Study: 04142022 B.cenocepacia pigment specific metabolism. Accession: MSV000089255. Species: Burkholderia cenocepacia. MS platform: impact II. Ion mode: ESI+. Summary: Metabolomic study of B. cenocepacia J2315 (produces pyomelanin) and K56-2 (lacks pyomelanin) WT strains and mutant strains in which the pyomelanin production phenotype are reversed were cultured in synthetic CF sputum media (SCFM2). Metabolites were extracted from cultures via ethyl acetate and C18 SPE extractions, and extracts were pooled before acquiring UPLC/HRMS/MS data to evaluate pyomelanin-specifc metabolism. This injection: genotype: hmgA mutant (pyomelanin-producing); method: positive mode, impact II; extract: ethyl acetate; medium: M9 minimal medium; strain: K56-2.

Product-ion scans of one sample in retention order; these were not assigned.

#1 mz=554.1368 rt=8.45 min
- High, 25-100%: 441.182,474.162,554.136
- Mid, 5-25%: 442.184,475.164,492.118,507.142
- Low, 0-5%: 413.133,444.114,445.164,458.131,460.145,473.159,476.163,493.120,508.145

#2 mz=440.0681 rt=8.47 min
- High, 25-100%: 345.057,346.068,374.054,378.041,379.047,392.065,440.068
- Mid, 5-25%: 242.048,312.078,313.086,317.067,331.044,333.056,342.082,347.068,348.079,364.071,393.063

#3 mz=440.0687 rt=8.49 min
- High, 25-100%: 345.057,346.069,348.079,374.055,378.041,379.047,392.066,440.069
- Mid, 5-25%: 313.086,317.066,318.074,331.045,333.058,342.083,347.070,363.016,364.072,393.064

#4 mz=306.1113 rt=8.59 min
- High, 25-100%: 85.076,130.067,174.039,178.070,222.043,306.111
- Mid, 5-25%: 86.076,98.079,101.024,116.043,145.041,175.047,176.056,177.063,191.029,193.044,224.039
- Low, 0-5%: 257.100

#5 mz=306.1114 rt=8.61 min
- High, 25-100%: 85.076,130.067,174.040,178.071,222.043,306.112
- Mid, 5-25%: 86.079,98.079,116.043,145.041,175.048,177.064,193.045
- Low, 0-5%: 101.024,117.047,176.055,191.029,224.040

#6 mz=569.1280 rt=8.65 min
- High, 25-100%: 174.040,222.042
- Mid, 5-25%: 130.068,145.042,178.071,193.043,224.040,301.087,346.077,348.091,522.120,569.128
- Low, 0-5%: 176.054,361.094,474.115

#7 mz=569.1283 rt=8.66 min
- High, 25-100%: 222.043
- Mid, 5-25%: 130.068,174.039,176.055,178.070,224.038,301.085,346.078,474.119,522.120,569.126

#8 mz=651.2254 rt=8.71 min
- High, 25-100%: 181.086,451.120,651.224
- Mid, 5-25%: 182.090,232.097,388.109,619.198
- Low, 0-5%: 200.071,233.100,436.096,450.117,452.124,453.119,606.190,620.202

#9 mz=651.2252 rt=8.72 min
- High, 25-100%: 181.086,451.120,651.225
- Mid, 5-25%: 182.089,232.097,388.110,452.122,619.200
- Low, 0-5%: 233.100,436.098,450.118,453.119

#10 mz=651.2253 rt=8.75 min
- High, 25-100%: 181.085,451.120,651.225
- Mid, 5-25%: 182.089,232.097,388.110,452.122,619.200
- Low, 0-5%: 233.099,436.099,450.119,453.120

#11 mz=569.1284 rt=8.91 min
- High, 25-100%: 222.043
- Mid, 5-25%: 145.041,174.040,178.071,188.054,224.038
- Low, 0-5%: 130.068,175.048,189.061,221.039,223.044,346.076,348.090

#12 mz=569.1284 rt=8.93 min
- High, 25-100%: 222.043
- Mid, 5-25%: 130.067,145.042,174.039,178.070,188.055,224.038
- Low, 0-5%: 175.049,176.056,193.044,221.040,223.045,346.078,348.092,569.126

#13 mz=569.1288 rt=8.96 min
- High, 25-100%: 222.042
- Mid, 5-25%: 130.067,145.041,174.040,178.070,188.055,224.039
- Low, 0-5%: 175.048,176.055,193.044,221.040,223.044,301.082,346.076,348.090,361.097,569.126

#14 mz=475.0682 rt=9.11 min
- High, 25-100%: 346.069,376.022,396.051,409.054,475.069
- Mid, 5-25%: 286.052,329.028,344.051,345.061,347.027,363.017,378.042,379.008,379.049,380.056,394.031,397.055,398.047

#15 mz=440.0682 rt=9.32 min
- High, 25-100%: 188.055,222.043,378.035,393.059,440.068
- Mid, 5-25%: 145.041,174.039,175.049,189.062,224.039,288.068,320.041,346.064,349.037,364.061,422.056

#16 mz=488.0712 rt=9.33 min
- High, 25-100%: 222.043,440.067
- Mid, 5-25%: 145.041,174.039,175.048,188.055,224.038,346.064,378.037,393.059,422.060
- Low, 0-5%: 220.026

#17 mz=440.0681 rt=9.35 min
- High, 25-100%: 188.055,222.042,378.036,393.060,440.068
- Mid, 5-25%: 145.041,174.040,175.049,189.062,224.038,273.045,288.067,317.066,320.042,346.064,349.037,364.060,422.057

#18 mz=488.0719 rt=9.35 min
- High, 25-100%: 188.055,222.043,378.037,440.068
- Mid, 5-25%: 145.041,174.040,175.048,224.039,288.069,320.044,346.066,349.040,364.062,393.061,422.057,442.067
- Low, 0-5%: 380.032,441.070

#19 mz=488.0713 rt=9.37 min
- High, 25-100%: 222.043,346.063,378.036,393.060,422.058,440.067
- Mid, 5-25%: 130.066,145.041,174.039,175.048,188.055,224.039,288.068,345.058,349.038,364.061,380.032,442.064

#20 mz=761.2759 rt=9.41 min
- High, 25-100%: 157.146,244.214
- Mid, 5-25%: 158.146,189.135,222.042,227.211,245.214,274.212,393.060,422.057,440.068,488.070
- Low, 0-5%: 86.059,114.092,214.181,228.213

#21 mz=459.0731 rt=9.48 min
- High, 25-100%: 380.056,393.059,411.070
- Mid, 5-25%: 194.020,222.042,288.070,318.074,332.053,346.071,349.037,363.012,363.067,378.035,394.061,457.182

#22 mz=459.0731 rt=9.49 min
- High, 25-100%: 380.056,393.059,411.069
- Mid, 5-25%: 317.071,318.073,319.045,320.051,331.044,332.055,333.060,346.068,349.038,351.058,363.013,363.066,365.032,378.037,394.062

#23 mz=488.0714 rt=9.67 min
- High, 25-100%: 222.043,346.064,378.036,393.059,440.068
- Mid, 5-25%: 277.049,288.068,317.065,349.042,364.061,377.034,379.039,380.034,411.067,422.059,439.063,441.069,442.062

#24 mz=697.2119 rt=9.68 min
- High, 25-100%: 181.085,497.108,697.211
- Mid, 5-25%: 182.088,232.096,434.097,498.110,499.104,665.187
- Low, 0-5%: 482.082,496.106

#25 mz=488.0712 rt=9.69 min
- High, 25-100%: 222.043,346.064,378.036,393.059,440.067
- Mid, 5-25%: 188.054,288.067,317.064,320.045,349.045,379.039,380.033,411.068,422.058,441.072,442.063
- Low, 0-5%: 364.061,439.065

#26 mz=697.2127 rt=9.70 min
- High, 25-100%: 181.085,497.108,697.212
- Mid, 5-25%: 182.090,232.097,434.097,665.185
- Low, 0-5%: 482.083,498.108,499.107,652.175,666.186

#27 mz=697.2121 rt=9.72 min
- High, 25-100%: 181.085,497.108,697.212
- Mid, 5-25%: 182.089,232.096,434.098,499.103,665.187

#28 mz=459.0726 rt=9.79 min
- High, 25-100%: 332.053,351.059,380.056
- Mid, 5-25%: 222.043,248.050,305.070,322.059,333.060,365.033,379.053,381.057,382.053,393.060,411.069
- Low, 0-5%: 300.080,320.050,334.067,345.057

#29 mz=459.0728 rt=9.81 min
- High, 25-100%: 332.052,351.057,380.055
- Mid, 5-25%: 222.042,248.049,288.070,300.080,305.069,320.051,322.059,333.059,334.066,365.033,379.050,381.056,382.051,393.059,411.069

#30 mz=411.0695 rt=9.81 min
- High, 25-100%: 305.070,351.058,380.055,393.059
- Mid, 5-25%: 248.049,262.060,274.056,288.067,307.035,321.010,322.059,332.052,333.060,335.026,365.032,379.051,382.052,411.069

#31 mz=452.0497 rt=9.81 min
- High, 25-100%: 195.063,281.099,326.035,344.033,346.042,373.032,374.036
- Mid, 5-25%: 215.019,298.046,300.052,325.030,327.039,358.006,359.013,375.036,376.032,386.036,404.047

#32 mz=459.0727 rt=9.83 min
- High, 25-100%: 332.053,351.058,380.056
- Mid, 5-25%: 222.042,248.049,288.074,300.081,305.070,320.051,322.060,333.060,334.066,365.033,379.051,381.058,382.053,393.060,411.071

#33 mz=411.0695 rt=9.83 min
- High, 25-100%: 305.069,351.058,380.055,393.059
- Mid, 5-25%: 248.048,262.061,274.056,307.035,321.011,322.059,332.052,333.060,335.027,345.057,365.032,379.050,382.053,411.069

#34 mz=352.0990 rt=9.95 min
- High, 25-100%: 205.044,219.019,268.031
- Mid, 5-25%: 128.042,176.047,220.027,234.043,253.008,269.032,270.028

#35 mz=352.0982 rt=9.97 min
- High, 25-100%: 205.044,219.019,234.043,268.030
- Mid, 5-25%: 128.043,176.046,190.022,220.027,221.034,237.984,253.008,269.031,270.028,303.088
- Low, 0-5%: 85.075,129.051,143.066,237.015

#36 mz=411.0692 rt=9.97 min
- High, 25-100%: 409.174
- Mid, 5-25%: 305.071,351.058,380.057,393.058

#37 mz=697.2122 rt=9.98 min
- High, 25-100%: 181.085,497.108,697.212
- Mid, 5-25%: 182.089,232.097,434.098,665.183
- Low, 0-5%: 200.071,233.098,482.084,498.110,499.103

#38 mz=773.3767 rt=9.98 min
- High, 25-100%: 331.130,387.193
- Mid, 5-25%: 175.015,231.078,275.068,332.134,388.196,773.379
- Low, 0-5%: 83.049,101.059,333.136,389.198

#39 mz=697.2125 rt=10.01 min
- High, 25-100%: 181.085,497.108,697.212
- Mid, 5-25%: 182.089,232.097,434.097,665.185
- Low, 0-5%: 498.112,499.105

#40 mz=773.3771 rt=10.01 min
- High, 25-100%: 331.130,387.192
- Mid, 5-25%: 175.016,231.078,275.069,332.134,388.196,773.380
- Low, 0-5%: 83.050,101.059

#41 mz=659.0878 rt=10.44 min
- High, 25-100%: 347.072,392.065,394.068,438.052,536.086,659.089
- Mid, 5-25%: 300.076,313.085,314.091,316.061,329.063,345.057,346.064,379.044,393.059,439.059,521.064,583.080

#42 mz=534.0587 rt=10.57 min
- High, 25-100%: 205.044,234.043,268.030
- Mid, 5-25%: 219.019,253.007,269.031,270.026,424.024,486.056
- Low, 0-5%: 176.048,220.027,221.034,267.025,294.039,392.051,406.026,439.049,468.046

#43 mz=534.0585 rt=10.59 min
- High, 25-100%: 205.044,234.043,268.030
- Mid, 5-25%: 219.019,220.028,253.008,269.033,270.026,424.024,486.055
- Low, 0-5%: 206.046,221.035,267.028,341.049,392.051,439.047

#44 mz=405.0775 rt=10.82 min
- High, 25-100%: 205.044,268.030
- Mid, 5-25%: 219.020,234.042,253.006,269.031,270.026
- Low, 0-5%: 220.027

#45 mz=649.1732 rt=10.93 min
- High, 25-100%: 649.172
- Mid, 5-25%: 181.085,481.093,619.125
- Low, 0-5%: 401.057,615.135,633.138

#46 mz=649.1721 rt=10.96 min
- High, 25-100%: 649.172
- Mid, 5-25%: 181.085,481.094,619.130
- Low, 0-5%: 376.062,401.057,555.161,588.139,615.131,633.141

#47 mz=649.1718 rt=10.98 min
- High, 25-100%: 649.172
- Mid, 5-25%: 181.085,481.093,619.129,633.144
- Low, 0-5%: 376.062,401.058

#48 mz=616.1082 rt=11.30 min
- High, 25-100%: 347.072,395.074
- Mid, 5-25%: 300.075,318.073,348.077,394.072,397.071,616.112
- Low, 0-5%: 202.062,244.064,270.068,299.069,319.082,346.069,349.069,372.208,396.075,596.335

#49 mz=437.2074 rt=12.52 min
- High, 25-100%: 195.013,261.043,279.054,297.064,307.137,437.207
- Mid, 5-25%: 149.023,204.017,204.980,217.053,222.990,235.064,241.002,253.074,279.107,298.132,315.074,353.126

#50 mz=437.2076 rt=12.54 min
- High, 25-100%: 298.132,307.138,437.208
- Mid, 5-25%: 149.023,177.002,186.007,195.013,204.019,204.980,222.991,235.064,241.001,251.075,253.074,261.043,279.053,279.107,297.064

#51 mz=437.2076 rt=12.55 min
- High, 25-100%: 195.012,261.043,279.054,297.065,307.137,437.209
- Mid, 5-25%: 149.023,186.008,204.017,204.980,217.053,222.991,235.063,241.002,253.074,279.107,298.132,353.125

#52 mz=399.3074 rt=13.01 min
- High, 25-100%: 313.235,399.307
- Mid, 5-25%: 95.085,314.238

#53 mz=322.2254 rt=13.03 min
- High, 25-100%: 131.002,303.184,322.225
- Mid, 5-25%: 95.085,112.027,149.011,211.204,217.127,267.163,285.173,285.244

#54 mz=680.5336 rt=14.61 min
- High, 25-100%: 350.258,353.266,515.396
- Mid, 5-25%: 115.086,231.143,350.759,351.261,354.269,515.898,516.399
- Low, 0-5%: 351.301,387.241

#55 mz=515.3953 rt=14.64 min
- High, 25-100%: 112.027,231.143,350.258,350.760,515.396
- Mid, 5-25%: 85.100,95.084,121.033,131.001,149.011,223.049,240.149,295.194,313.204,331.216,351.260,387.242
- Low, 0-5%: 71.085

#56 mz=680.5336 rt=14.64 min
- High, 25-100%: 350.258,353.266,515.396
- Mid, 5-25%: 231.142,350.760,351.260,354.269,515.898,516.399
- Low, 0-5%: 115.086,351.298,387.242

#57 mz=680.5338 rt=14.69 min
- High, 25-100%: 350.258,353.266,515.396
- Mid, 5-25%: 231.143,350.760,351.261,354.269,515.897,516.399
- Low, 0-5%: 115.086,359.263,387.242

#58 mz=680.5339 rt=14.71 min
- High, 25-100%: 350.257,353.265,515.395
- Mid, 5-25%: 115.086,231.143,350.759,351.260,354.269,515.897,516.399
- Low, 0-5%: 351.300,387.241

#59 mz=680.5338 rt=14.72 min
- High, 25-100%: 350.257,350.759,353.266
- Mid, 5-25%: 115.086,231.143,351.261,354.269,515.396,515.897
- Low, 0-5%: 351.299,369.310,387.242,516.399

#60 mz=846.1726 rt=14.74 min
- High, 25-100%: 350.258,350.759,515.395,515.897
- Mid, 5-25%: 351.260,516.399
- Low, 0-5%: 352.254,359.262,516.903,517.396,680.534,681.035

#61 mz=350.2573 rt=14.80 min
- High, 25-100%: 95.084,335.294,350.257
- Mid, 5-25%: 81.070,83.086,85.101,109.101,112.028,123.116,131.001,149.012,231.144,239.236,295.194,313.204,313.274,331.217

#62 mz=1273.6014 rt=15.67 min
- High, 25-100%: 637.305,638.309,1273.603
- Mid, 5-25%: 581.243,639.312
- Low, 0-5%: 582.247

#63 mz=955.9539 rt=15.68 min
- High, 25-100%: 581.243,637.305,638.309
- Mid, 5-25%: 582.247,639.311
- Low, 0-5%: 525.180,583.249

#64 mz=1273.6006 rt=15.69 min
- High, 25-100%: 637.305,638.309,1273.603
- Mid, 5-25%: 581.242,639.312
- Low, 0-5%: 582.246

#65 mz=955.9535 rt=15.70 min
- High, 25-100%: 581.243,637.306,638.309
- Mid, 5-25%: 582.246,639.312
- Low, 0-5%: 525.181,583.250

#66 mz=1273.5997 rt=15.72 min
- High, 25-100%: 637.307,638.310,1273.604
- Mid, 5-25%: 581.243,639.313
- Low, 0-5%: 582.247

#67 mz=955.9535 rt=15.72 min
- High, 25-100%: 581.244,637.306,638.309
- Mid, 5-25%: 582.247,639.313
- Low, 0-5%: 525.182

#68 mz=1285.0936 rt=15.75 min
- High, 25-100%: 637.305,638.309,659.287,1273.605,1274.609,1285.090
- Mid, 5-25%: 581.243,639.314,660.292,966.446,966.949,967.448,1275.609
- Low, 0-5%: 661.297

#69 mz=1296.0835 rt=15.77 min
- High, 25-100%: 659.287,660.291,1296.085
- Mid, 5-25%: 637.305,638.310,661.294,975.459,977.436,977.937,978.438,1293.090,1293.592,1294.098
- Low, 0-5%: 659.790,974.952,975.960,978.940,1292.574

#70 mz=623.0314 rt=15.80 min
- High, 25-100%: 393.970,455.987,475.994,477.989,540.007,621.310,623.031
- Mid, 5-25%: 269.938,289.944,290.926,291.939,331.954,351.958,353.957,413.975,415.972,433.153,558.017

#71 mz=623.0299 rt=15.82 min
- High, 25-100%: 393.970,475.994,477.989,540.005,558.018,623.031
- Mid, 5-25%: 115.086,269.936,289.943,290.928,291.938,331.953,351.960,353.955,413.976,415.972,455.986,621.309

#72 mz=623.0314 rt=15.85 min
- High, 25-100%: 331.953,393.970,455.987,475.993,477.989,540.007,558.015,623.031
- Mid, 5-25%: 115.086,125.991,269.938,289.943,291.937,309.951,351.960,413.977,415.972,541.011

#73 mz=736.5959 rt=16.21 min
- High, 25-100%: 378.288,381.297
- Mid, 5-25%: 378.791,382.301,557.443,557.945,563.503
- Low, 0-5%: 245.159,379.292,558.446,564.506

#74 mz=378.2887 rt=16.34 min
- High, 25-100%: 131.001,341.306,378.289
- Mid, 5-25%: 71.085,112.028,149.012,267.267,323.224,341.234,359.245
